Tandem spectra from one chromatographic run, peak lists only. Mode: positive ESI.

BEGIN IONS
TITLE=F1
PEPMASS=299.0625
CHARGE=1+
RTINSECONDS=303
66.9529 41
71.0302 46
220.2338 174
281.0523 74
283.0302 176
285.0284 145
299.0624 999
END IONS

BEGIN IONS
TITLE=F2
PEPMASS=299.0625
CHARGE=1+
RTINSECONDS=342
124.0863 44
220.2308 184
267.0007 66
281.0507 56
283.0309 157
285.0271 74
299.0622 999
END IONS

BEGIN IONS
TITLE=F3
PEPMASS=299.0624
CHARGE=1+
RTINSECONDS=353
54.0741 48
103.1413 46
155.1568 45
220.2126 84
220.2373 74
266.9965 59
281.0499 84
283.0290 246
285.0284 75
299.0618 999
END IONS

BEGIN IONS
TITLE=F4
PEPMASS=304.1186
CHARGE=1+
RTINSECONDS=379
122.0604 59
138.0914 65
164.0706 152
202.1223 69
216.1028 81
219.8610 78
230.1166 182
258.1109 999
286.1062 113
304.1176 353
END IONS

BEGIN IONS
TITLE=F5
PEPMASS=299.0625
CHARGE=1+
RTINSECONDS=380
220.2173 225
220.2397 60
267.0030 60
283.0299 162
285.0287 125
299.0623 999
END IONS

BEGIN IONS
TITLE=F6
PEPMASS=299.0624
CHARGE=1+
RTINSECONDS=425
91.0579 64
184.2263 57
220.2127 110
220.2372 141
283.0305 239
299.0620 999
END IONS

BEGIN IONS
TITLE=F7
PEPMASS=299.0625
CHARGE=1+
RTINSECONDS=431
91.0580 67
104.1345 62
105.8934 56
220.2221 244
283.0297 170
285.0268 73
299.0619 999
END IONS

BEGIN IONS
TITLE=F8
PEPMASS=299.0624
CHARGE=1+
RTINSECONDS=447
51.9945 58
220.2312 271
281.0500 64
283.0308 178
285.0255 155
299.0618 999
END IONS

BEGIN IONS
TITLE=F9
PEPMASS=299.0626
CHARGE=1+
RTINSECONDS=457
91.0579 74
220.2374 140
283.0313 235
299.0622 999
END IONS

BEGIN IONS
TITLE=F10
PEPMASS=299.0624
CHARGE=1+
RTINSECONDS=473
220.2319 219
281.0519 76
283.0290 197
285.0299 63
299.0613 999
END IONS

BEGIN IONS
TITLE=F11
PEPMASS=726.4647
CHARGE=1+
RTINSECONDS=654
57.0706 139
74.0972 999
303.3366 45
END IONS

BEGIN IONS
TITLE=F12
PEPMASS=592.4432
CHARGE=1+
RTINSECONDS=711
57.0707 104
74.0971 999
224.1057 113
472.2628 64
END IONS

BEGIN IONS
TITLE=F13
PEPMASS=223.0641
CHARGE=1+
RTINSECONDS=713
73.0476 180
149.0234 999
223.0649 320
END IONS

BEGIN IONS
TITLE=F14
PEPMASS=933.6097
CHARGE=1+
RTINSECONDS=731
125.1078 370
219.0818 103
377.3165 165
395.3274 209
469.3609 86
707.5942 999
749.6061 44
933.6076 152
END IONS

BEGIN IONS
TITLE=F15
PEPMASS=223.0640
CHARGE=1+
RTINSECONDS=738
65.0759 256
91.0578 516
141.8590 243
223.0636 999
END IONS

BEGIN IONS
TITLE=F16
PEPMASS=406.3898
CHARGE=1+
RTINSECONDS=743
57.0706 111
74.0972 999
77.0428 60
105.8913 58
285.0705 70
290.8782 70
320.0202 65
END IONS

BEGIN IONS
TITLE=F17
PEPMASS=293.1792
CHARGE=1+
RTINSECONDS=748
56.9656 999
72.9700 119
74.0011 122
79.0396 121
193.1405 108
224.7782 167
248.7853 118
293.1776 915
END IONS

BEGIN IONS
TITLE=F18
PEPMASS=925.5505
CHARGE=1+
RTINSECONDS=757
218.2582 223
303.3178 59
342.0688 66
495.2910 94
509.2697 122
657.3453 323
670.5281 62
671.3235 149
879.2589 80
925.5518 999
END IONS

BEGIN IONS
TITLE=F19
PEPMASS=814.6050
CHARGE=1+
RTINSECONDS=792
57.0707 124
74.0971 999
303.3197 64
361.8220 41
END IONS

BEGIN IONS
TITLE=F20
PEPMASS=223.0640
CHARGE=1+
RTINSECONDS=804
55.6742 175
72.8468 240
81.9348 178
89.0794 192
91.0581 364
181.4370 197
190.4512 225
217.6053 802
217.6325 999
END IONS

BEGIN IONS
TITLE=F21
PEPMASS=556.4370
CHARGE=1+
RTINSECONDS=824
57.0707 138
74.0972 999
88.9810 51
151.8737 51
178.0497 57
220.0661 119
220.0912 76
249.7282 50
303.3288 54
END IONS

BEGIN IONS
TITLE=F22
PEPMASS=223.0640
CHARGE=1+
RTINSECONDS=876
91.0575 111
167.0853 84
180.0939 102
195.1170 292
205.1011 175
208.0888 999
223.0631 179
END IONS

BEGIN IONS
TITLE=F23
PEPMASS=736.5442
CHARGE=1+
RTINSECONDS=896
57.0707 164
74.0972 999
383.1398 52
439.2027 62
495.2644 126
551.3264 76
END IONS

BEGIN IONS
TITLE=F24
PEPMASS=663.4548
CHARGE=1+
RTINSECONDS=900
57.0706 213
222.9133 57
251.0473 47
327.0783 379
383.1408 480
439.2037 657
495.1843 53
495.2661 999
551.3284 464
607.3897 101
END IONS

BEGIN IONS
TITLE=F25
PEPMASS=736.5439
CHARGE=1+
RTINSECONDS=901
57.0707 131
74.0972 999
439.2048 85
495.2672 125
551.3307 76
607.3887 42
END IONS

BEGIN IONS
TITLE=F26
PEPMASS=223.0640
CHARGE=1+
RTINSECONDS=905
65.8969 261
91.0577 574
94.0257 271
207.0320 390
223.0632 999
END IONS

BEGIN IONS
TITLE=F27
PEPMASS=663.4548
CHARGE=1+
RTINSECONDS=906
57.0707 253
71.0196 49
73.9463 52
222.9333 88
327.0781 356
383.1417 418
439.2046 480
495.2658 999
551.3289 399
607.3900 70
END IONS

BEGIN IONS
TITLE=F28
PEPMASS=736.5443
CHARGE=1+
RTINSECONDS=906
57.0706 127
74.0972 999
217.8596 168
303.3303 43
439.2003 56
495.2636 87
551.3275 67
607.3942 48
END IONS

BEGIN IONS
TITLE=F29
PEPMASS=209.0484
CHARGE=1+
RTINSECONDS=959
60.4690 527
67.5778 533
82.6852 507
158.8567 475
163.0749 619
209.0476 999
END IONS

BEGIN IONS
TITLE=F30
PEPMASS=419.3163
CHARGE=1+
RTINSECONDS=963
57.0707 457
71.0863 999
75.0022 46
83.9951 47
85.1019 342
149.0238 722
303.3442 57
345.3774 53
END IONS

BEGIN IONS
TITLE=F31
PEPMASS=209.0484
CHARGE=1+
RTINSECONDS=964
54.9111 270
105.9999 248
125.0827 999
209.0487 474
END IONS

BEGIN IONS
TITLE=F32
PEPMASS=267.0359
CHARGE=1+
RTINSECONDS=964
61.0492 124
73.0475 526
91.0581 999
224.7521 228
229.0014 330
END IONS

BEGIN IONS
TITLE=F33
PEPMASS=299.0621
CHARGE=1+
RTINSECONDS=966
59.9424 82
73.0476 125
91.0578 260
105.1339 85
222.9035 267
268.9962 247
283.0314 195
285.0270 623
299.0627 999
END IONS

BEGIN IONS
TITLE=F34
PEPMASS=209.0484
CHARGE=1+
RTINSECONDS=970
55.0792 217
108.0829 215
125.0823 999
133.8262 197
209.0478 622
END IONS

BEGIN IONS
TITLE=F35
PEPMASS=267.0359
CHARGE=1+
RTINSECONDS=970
73.0475 565
79.0767 154
91.0581 999
124.0917 107
224.7478 274
229.0018 307
252.9836 162
END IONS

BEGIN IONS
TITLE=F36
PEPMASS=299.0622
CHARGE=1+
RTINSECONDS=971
91.0579 220
130.9648 199
167.8609 183
184.0242 195
222.8947 361
268.9960 300
285.0280 851
299.0622 999
END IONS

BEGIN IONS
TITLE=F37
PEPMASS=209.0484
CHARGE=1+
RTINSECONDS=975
58.0071 173
125.0827 999
209.0474 466
END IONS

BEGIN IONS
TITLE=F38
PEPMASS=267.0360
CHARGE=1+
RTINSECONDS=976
71.0861 121
73.0475 643
91.0580 999
141.8622 133
167.8781 135
224.7536 177
229.0017 247
235.8934 132
252.9827 230
267.0326 241
END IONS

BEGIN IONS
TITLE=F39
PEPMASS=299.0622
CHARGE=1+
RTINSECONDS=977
73.0476 284
91.0583 323
147.9143 165
220.2128 639
268.9989 284
283.0334 242
285.0296 999
299.0614 846
END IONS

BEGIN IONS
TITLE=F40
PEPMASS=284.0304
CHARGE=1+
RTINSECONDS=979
75.0452 193
91.0584 611
122.1179 250
195.7715 230
268.0253 266
269.9786 999
270.0017 861
END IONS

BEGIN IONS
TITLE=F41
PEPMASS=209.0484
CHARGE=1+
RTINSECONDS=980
56.8908 205
65.0230 191
98.0206 195
125.0831 999
209.0489 519
END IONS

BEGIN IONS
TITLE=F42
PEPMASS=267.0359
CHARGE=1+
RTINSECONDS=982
73.0475 495
91.0580 999
92.9775 106
224.7451 223
229.0020 230
247.0124 107
252.9821 174
END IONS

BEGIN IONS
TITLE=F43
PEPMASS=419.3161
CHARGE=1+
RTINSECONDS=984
57.0706 652
71.0863 999
85.1018 659
149.0236 954
END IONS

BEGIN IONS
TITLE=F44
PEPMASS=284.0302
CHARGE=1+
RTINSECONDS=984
57.0835 244
73.0477 289
91.0580 545
93.0550 254
224.7571 428
268.9773 277
269.9783 999
END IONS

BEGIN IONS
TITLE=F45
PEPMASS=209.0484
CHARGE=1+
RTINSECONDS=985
121.9317 153
125.0823 999
209.0468 420
END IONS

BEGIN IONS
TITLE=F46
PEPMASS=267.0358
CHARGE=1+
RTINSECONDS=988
73.0476 575
91.0581 999
118.9648 107
184.7811 116
225.0408 120
229.0007 342
252.9826 257
265.0191 138
END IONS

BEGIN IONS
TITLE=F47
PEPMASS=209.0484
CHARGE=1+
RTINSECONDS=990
125.0827 999
130.0309 193
204.9117 211
209.0485 522
END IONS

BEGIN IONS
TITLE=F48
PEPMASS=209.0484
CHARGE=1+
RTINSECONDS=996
58.0259 142
124.1230 137
125.0826 999
167.0934 187
209.0475 323
END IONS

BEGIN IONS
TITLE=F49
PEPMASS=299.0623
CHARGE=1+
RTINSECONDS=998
91.0578 241
213.8808 154
220.2164 619
268.9962 395
285.0260 999
299.0628 857
END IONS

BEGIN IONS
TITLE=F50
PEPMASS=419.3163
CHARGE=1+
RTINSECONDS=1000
57.0707 446
71.0863 999
85.1019 454
135.0740 59
149.0234 847
END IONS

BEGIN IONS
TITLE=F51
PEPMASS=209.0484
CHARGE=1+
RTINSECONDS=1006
70.0664 343
79.9078 363
125.0826 999
175.1748 432
196.0753 387
209.0491 977
END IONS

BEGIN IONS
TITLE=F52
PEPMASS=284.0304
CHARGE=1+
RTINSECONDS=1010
68.9399 193
73.0712 194
91.0582 446
233.1978 228
268.9928 211
269.9731 999
270.0042 409
END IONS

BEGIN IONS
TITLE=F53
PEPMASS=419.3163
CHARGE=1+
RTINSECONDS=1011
57.0707 554
71.0863 999
85.1019 440
125.9001 46
149.0237 832
258.1177 44
303.3203 62
347.3560 52
403.2977 55
416.2534 56
END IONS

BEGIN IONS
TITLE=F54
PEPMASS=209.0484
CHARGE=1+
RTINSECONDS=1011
105.0368 311
125.0827 999
129.1357 337
209.0490 749
END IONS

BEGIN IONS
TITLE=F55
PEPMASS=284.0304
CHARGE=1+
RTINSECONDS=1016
91.0579 464
91.1289 174
184.9978 170
269.9737 999
END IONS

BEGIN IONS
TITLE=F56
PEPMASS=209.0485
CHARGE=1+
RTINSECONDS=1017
119.2792 471
125.0824 769
159.2933 522
202.3898 403
209.0484 999
END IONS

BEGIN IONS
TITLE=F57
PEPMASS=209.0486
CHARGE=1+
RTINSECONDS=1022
56.0816 189
64.9527 171
82.9516 173
111.9653 165
125.0820 999
209.0482 541
END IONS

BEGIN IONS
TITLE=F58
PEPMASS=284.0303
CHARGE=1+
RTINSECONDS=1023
73.0475 284
91.0579 573
220.8951 653
252.9825 194
258.1989 189
269.9777 999
270.0003 683
END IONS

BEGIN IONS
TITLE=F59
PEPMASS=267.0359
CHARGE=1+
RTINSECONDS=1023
73.0477 556
89.9413 99
91.0580 999
109.9870 98
181.8357 92
229.0023 283
247.0120 128
250.9697 93
252.9820 247
267.0324 184
END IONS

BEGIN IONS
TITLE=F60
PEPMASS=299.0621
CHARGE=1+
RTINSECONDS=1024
91.0578 244
220.2170 359
268.9970 209
283.0281 195
285.0279 999
299.0618 998
END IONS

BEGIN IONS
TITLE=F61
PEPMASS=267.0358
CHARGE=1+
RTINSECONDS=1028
73.0476 567
91.0580 999
229.0023 218
252.9817 211
265.0197 137
267.0322 173
END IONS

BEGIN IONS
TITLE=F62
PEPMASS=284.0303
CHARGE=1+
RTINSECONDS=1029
82.0273 150
91.0577 321
224.7529 259
269.9778 999
270.0011 547
END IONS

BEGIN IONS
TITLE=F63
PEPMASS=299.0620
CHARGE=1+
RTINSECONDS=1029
70.0662 121
91.0580 212
151.1005 134
191.8617 117
220.2204 569
268.9984 281
285.0291 999
299.0623 518
END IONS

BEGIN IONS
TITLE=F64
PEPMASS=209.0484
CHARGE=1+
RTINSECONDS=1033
125.0827 717
209.0487 999
END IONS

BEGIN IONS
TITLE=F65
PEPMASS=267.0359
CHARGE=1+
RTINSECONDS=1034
66.9112 61
73.0475 574
91.0580 999
224.7513 118
227.0226 77
229.0016 244
252.9829 170
265.0202 106
267.0327 116
END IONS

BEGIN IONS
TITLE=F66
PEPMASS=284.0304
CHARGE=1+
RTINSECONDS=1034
51.9223 138
58.0860 126
73.0477 170
91.0581 302
93.0547 232
268.9985 181
269.9780 999
270.0023 571
END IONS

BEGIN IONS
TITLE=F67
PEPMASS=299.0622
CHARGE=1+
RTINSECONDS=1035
89.9387 114
91.0579 271
141.1251 117
220.2287 539
268.9960 407
285.0289 999
299.0623 442
END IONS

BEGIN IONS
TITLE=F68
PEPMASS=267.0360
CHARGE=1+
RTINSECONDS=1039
73.0475 596
91.0581 999
220.8855 171
227.0223 135
229.0024 327
252.9836 201
255.0033 64
265.0194 76
267.0336 169
END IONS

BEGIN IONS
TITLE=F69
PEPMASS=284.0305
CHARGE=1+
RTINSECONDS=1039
73.0473 112
75.0445 117
91.0580 343
191.9335 105
224.7433 134
224.7662 200
269.9790 999
270.0040 239
END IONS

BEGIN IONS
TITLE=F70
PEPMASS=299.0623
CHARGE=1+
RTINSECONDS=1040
73.0476 162
91.0581 185
167.9549 121
268.9970 381
283.0530 136
285.0292 999
299.0610 544
END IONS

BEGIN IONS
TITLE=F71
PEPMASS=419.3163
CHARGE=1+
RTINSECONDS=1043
57.0707 577
71.0863 999
85.1019 556
102.9475 52
149.0239 792
303.3246 67
END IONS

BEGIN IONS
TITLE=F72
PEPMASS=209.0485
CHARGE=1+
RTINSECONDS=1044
125.0827 652
209.0482 999
END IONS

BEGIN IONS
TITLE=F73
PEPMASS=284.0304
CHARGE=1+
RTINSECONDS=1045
73.0476 189
91.0579 444
93.0549 163
147.9025 107
154.1903 106
172.8376 108
268.9758 137
269.9790 999
270.0044 348
END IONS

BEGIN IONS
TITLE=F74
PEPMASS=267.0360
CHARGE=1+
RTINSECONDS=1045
73.0477 570
91.0580 999
224.7637 88
227.0235 147
229.0021 309
244.3093 54
247.0126 101
252.9843 166
265.0198 80
267.0346 179
END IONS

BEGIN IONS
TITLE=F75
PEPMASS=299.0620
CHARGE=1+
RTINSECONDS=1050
91.0580 293
218.1431 92
220.8859 309
220.9079 109
225.0417 117
268.9963 332
283.0521 138
285.0287 999
299.0619 378
END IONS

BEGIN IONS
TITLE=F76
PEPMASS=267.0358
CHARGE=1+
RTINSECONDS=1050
73.0474 468
91.0580 999
196.0015 64
229.0023 284
236.9930 67
252.9841 204
265.0217 84
267.0323 99
END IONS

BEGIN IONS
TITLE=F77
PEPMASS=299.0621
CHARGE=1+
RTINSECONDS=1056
66.0540 135
73.0477 256
91.0582 247
169.8495 152
234.9024 150
268.9971 414
285.0289 999
291.1013 160
299.0622 582
END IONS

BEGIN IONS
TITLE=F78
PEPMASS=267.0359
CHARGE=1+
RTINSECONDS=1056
73.0475 593
91.0580 999
191.1991 62
211.0284 71
227.0218 71
229.0023 244
247.0102 83
252.9838 243
257.1177 68
267.0321 73
END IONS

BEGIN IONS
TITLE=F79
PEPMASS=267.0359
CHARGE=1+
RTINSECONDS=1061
73.0477 528
91.0580 999
220.8641 75
220.8852 223
227.0230 75
229.0020 212
240.9482 67
252.9832 248
265.0185 129
267.0359 186
END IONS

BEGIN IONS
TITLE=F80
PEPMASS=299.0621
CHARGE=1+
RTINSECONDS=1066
67.0534 138
73.0475 191
91.0580 297
115.9360 183
172.7886 154
221.9367 453
225.0447 180
268.9978 458
285.0294 999
299.0610 430
END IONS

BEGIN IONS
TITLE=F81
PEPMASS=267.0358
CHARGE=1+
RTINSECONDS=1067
73.0475 693
83.9035 76
91.0580 999
220.8839 303
227.0214 113
229.0012 377
251.0037 104
252.9831 209
265.0193 145
267.0321 162
END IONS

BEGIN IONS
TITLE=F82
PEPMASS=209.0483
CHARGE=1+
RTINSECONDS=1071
125.0824 999
167.0931 305
209.0484 425
END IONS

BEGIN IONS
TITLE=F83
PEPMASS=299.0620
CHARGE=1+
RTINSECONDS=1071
73.0473 191
91.0581 144
217.2371 111
220.2292 490
248.3045 120
267.0710 97
268.9976 332
285.0284 999
299.0607 285
END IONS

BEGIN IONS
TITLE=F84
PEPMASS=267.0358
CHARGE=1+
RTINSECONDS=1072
73.0475 552
91.0580 999
114.0741 62
220.8733 171
220.8987 137
227.0224 113
229.0020 268
247.0129 73
252.9837 235
265.0198 120
END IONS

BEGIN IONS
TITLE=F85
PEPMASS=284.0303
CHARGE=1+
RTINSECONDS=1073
55.0676 100
73.0475 252
75.0443 110
91.0579 203
184.1886 102
232.8424 107
268.9757 134
269.9790 999
270.0038 287
END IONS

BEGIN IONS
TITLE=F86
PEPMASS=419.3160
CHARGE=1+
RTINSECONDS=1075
57.0706 468
71.0863 999
85.1019 354
149.0236 759
END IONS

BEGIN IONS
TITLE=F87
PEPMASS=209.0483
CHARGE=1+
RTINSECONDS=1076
119.0386 101
125.0827 999
207.0347 120
209.0484 456
END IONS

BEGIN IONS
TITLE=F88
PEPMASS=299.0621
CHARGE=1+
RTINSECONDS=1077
91.0581 176
119.0120 107
132.0226 131
140.1545 135
219.1489 116
221.9494 420
268.9969 448
285.0275 999
299.0608 360
END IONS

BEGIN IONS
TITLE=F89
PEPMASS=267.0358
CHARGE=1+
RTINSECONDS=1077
73.0474 524
81.0277 58
91.0579 999
114.0733 81
220.8883 133
227.0234 81
229.0012 275
252.9838 221
265.0207 76
267.0327 139
END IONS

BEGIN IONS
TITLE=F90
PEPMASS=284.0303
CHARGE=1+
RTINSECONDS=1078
91.0580 316
224.7581 141
269.9787 999
270.0032 256
END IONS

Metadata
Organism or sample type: Synechococcus elongatus
Instrument: Q Exactive HF
Run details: extract: 80% methanol; treatment: CutA protein flow injection; genotype: wild type
Title: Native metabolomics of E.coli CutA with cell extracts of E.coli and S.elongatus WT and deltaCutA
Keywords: CutA, native metabolomics
Repository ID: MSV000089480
